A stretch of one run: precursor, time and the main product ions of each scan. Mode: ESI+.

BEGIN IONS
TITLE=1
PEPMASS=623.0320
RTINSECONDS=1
329.9476 4
331.9434 6
351.9525 7
353.9479 4
373.9553 4
393.9634 13
413.9688 9
415.9679 11
455.9836 14
457.9794 5
475.9883 14
477.9864 33
540.0038 84
541.0077 8
558.0162 25
623.0318 100
END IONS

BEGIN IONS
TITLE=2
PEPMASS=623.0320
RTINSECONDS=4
289.9312 6
331.9436 7
351.9495 7
393.9648 15
413.9680 10
415.9663 14
455.9827 13
457.9799 4
475.9892 16
477.9854 31
540.0048 78
541.0034 9
558.0142 30
623.0321 100
END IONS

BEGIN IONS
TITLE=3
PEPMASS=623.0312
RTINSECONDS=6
289.9311 5
290.9144 4
331.9455 9
351.9508 7
393.9642 16
413.9698 8
415.9692 10
455.9809 13
457.9808 6
475.9895 16
477.9858 30
540.0042 80
541.0077 7
558.0144 24
623.0320 100
END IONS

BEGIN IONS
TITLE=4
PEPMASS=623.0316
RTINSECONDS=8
289.9311 6
311.9351 4
331.9437 11
351.9486 5
393.9623 17
413.9696 9
415.9677 10
455.9815 15
457.9808 4
475.9892 18
477.9848 26
478.9870 5
540.0037 80
541.0090 7
558.0163 23
623.0325 100
END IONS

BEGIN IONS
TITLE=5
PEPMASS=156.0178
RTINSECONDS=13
81.0127 10
82.0203 17
83.0284 42
93.0144 40
95.0301 9
110.0430 100
111.0456 6
END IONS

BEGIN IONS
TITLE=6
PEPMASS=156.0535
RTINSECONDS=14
81.0124 13
82.0201 19
83.0285 55
93.0143 45
95.0309 9
110.0429 100
111.0456 5
END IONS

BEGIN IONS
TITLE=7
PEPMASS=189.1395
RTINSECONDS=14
84.0489 100
130.0604 14
144.1133 11
END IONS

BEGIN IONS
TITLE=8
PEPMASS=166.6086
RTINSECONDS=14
84.0489 100
84.9953 11
85.0545 7
91.0579 5
95.0308 7
102.0610 35
105.0564 26
110.0687 5
114.0614 9
114.0992 5
128.0436 5
130.0612 35
137.0693 8
141.1147 23
143.1278 9
144.1152 11
158.0945 7
162.0935 5
END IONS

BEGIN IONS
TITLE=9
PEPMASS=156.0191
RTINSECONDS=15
81.0127 20
82.0210 25
83.0284 56
93.0148 51
95.0305 11
110.0432 100
111.0469 8
END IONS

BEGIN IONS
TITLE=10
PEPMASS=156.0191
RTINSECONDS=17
81.0124 11
82.0206 16
83.0292 54
93.0148 42
94.0173 5
95.0298 8
110.0430 100
111.0478 6
END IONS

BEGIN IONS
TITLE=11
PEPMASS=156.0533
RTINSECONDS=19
81.0124 10
82.0203 16
83.0286 51
93.0142 51
95.0301 12
110.0430 100
111.0465 4
END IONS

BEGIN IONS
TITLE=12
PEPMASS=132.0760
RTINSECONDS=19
69.0359 14
70.0309 4
71.0375 5
73.0276 4
77.0041 6
84.0113 4
84.0457 5
86.0646 100
87.0139 4
102.0619 14
103.0264 10
105.0142 4
111.9957 6
END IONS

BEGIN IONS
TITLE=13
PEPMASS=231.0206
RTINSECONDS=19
70.0310 30
72.0471 14
84.9968 27
86.0645 51
95.0299 13
116.0440 25
118.0589 21
122.0449 19
125.0437 12
127.0068 28
142.0613 53
159.0688 100
160.0708 15
183.0753 22
196.0388 19
199.0866 15
229.1001 18
229.1370 47
END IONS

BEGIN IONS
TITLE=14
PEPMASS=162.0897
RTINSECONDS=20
77.0055 17
84.0119 12
84.0489 18
84.9966 32
91.0253 5
93.0399 8
95.0190 8
98.0302 36
102.0248 7
102.0621 100
103.0104 63
103.0242 44
103.0668 10
105.0157 8
107.0312 6
116.0438 14
120.0533 63
162.0908 68
END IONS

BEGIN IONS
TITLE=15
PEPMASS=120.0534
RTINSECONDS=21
65.0036 6
77.0054 62
91.0224 30
95.0182 30
102.0170 6
103.0249 100
104.0288 22
105.0150 35
118.0376 13
118.0575 10
120.0524 12
END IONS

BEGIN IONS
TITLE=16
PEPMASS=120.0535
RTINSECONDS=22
65.0043 5
77.0058 63
91.0233 44
92.0266 6
93.0393 6
95.0180 13
102.0156 6
103.0248 100
104.0290 12
105.0156 38
106.0162 5
118.0381 8
118.0578 4
120.0526 12
END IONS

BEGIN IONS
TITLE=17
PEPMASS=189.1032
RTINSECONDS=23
70.0314 59
72.0473 100
82.0333 29
84.0121 22
84.0495 76
86.0645 66
112.0484 11
116.0430 82
124.0480 13
128.0446 31
130.0237 11
142.0618 21
144.0777 40
146.0353 17
159.0685 73
160.0695 10
162.0319 11
171.0691 15
END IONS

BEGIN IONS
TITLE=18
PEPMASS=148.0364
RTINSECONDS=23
60.9774 6
77.0057 10
78.0062 5
79.0214 4
84.0127 100
84.0490 12
85.0146 6
91.0241 23
95.0183 5
102.0234 6
103.0258 30
105.0141 6
117.0306 5
119.0238 6
128.0237 9
130.0213 5
146.0363 7
END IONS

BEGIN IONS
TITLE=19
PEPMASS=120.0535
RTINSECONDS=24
65.0046 5
77.0059 57
78.0102 4
91.0234 48
95.0196 21
102.0162 10
103.0250 100
104.0279 11
105.0155 35
118.0376 10
120.0536 22
END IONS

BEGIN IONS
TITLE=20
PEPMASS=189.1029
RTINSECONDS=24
69.0364 8
70.0318 20
72.0468 34
84.0136 19
84.0488 47
86.0651 100
116.0439 22
117.0280 12
118.0592 10
128.0430 10
130.0266 8
142.0993 8
144.0215 11
144.0773 19
146.0355 24
159.0682 61
160.0695 14
162.0337 24
END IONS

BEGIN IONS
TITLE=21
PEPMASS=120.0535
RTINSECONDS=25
77.0057 50
91.0232 51
92.0269 8
95.0190 22
102.0170 12
103.0248 100
104.0268 10
105.0158 32
118.0369 10
120.0522 16
END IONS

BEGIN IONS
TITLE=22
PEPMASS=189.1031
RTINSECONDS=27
72.0462 7
84.0136 9
84.0490 11
86.0649 100
109.0376 7
110.0428 7
115.0257 9
116.0222 18
118.0371 26
132.0773 8
142.0997 15
143.0466 26
144.0201 16
144.0535 7
145.0528 10
146.0353 31
159.0681 10
162.0309 36
END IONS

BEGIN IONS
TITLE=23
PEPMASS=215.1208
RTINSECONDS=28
70.0310 36
72.0471 58
86.0648 6
116.0429 100
117.0459 4
145.0518 21
159.0688 8
169.0536 19
171.0695 6
185.0499 14
187.0657 7
END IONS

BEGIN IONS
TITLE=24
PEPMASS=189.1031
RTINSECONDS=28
86.0647 85
91.0237 32
115.0260 42
116.0235 25
117.0303 21
118.0382 100
119.0399 15
128.0238 9
132.0197 11
142.0396 23
142.0993 16
143.0480 82
144.0195 35
144.0544 28
146.0352 84
147.0387 10
162.0320 62
170.0385 11
END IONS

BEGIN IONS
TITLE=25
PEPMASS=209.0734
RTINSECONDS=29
91.0234 9
92.0193 5
94.0349 18
98.9778 7
104.0201 6
117.0294 4
118.0376 60
120.0169 45
128.0233 6
132.0185 27
136.0501 16
146.0356 100
147.0390 8
149.0834 6
150.0307 6
174.0332 24
END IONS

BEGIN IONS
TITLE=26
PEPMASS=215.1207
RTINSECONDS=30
70.0314 39
72.0470 78
99.0376 5
116.0432 100
117.0461 5
145.0518 25
159.0698 6
169.0537 27
170.0621 4
171.0712 7
185.0516 14
187.0677 9
END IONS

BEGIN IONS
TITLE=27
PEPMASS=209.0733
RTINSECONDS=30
91.0234 9
92.0192 4
94.0350 18
98.9781 5
104.0207 6
117.0287 4
118.0375 55
120.0172 41
128.0231 7
132.0182 26
136.0506 18
146.0358 100
147.0385 7
149.0829 6
150.0311 4
174.0332 21
END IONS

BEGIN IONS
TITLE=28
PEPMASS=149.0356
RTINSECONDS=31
77.0059 34
79.0222 21
84.0123 22
91.0226 8
93.0389 9
95.0187 13
96.0205 5
102.0163 7
103.0251 100
104.0269 7
105.0165 23
107.0296 12
119.0409 6
120.0508 6
END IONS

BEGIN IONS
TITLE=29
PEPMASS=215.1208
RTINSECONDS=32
70.0312 31
72.0470 56
86.0662 5
99.0381 7
110.0436 4
116.0427 100
145.0518 30
159.0687 6
169.0532 30
170.0611 6
172.0644 5
185.0503 16
187.0664 11
197.0499 6
END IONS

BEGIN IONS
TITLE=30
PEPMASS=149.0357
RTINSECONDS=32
77.0056 36
79.0215 16
84.0118 16
91.0226 16
93.0393 5
95.0191 16
103.0254 100
104.0264 4
105.0164 30
118.0356 4
END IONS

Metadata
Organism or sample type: Bolbitius titubans
Instrument: impact HD
Study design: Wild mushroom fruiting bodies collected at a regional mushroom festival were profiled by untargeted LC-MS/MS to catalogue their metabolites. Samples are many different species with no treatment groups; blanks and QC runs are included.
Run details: material: mushroom fruiting body tissue; setting: wild collected, mushroom festival, rural; extract: methanol
Title: Mount Pisgah Mushrooms 2019 Samples
Repository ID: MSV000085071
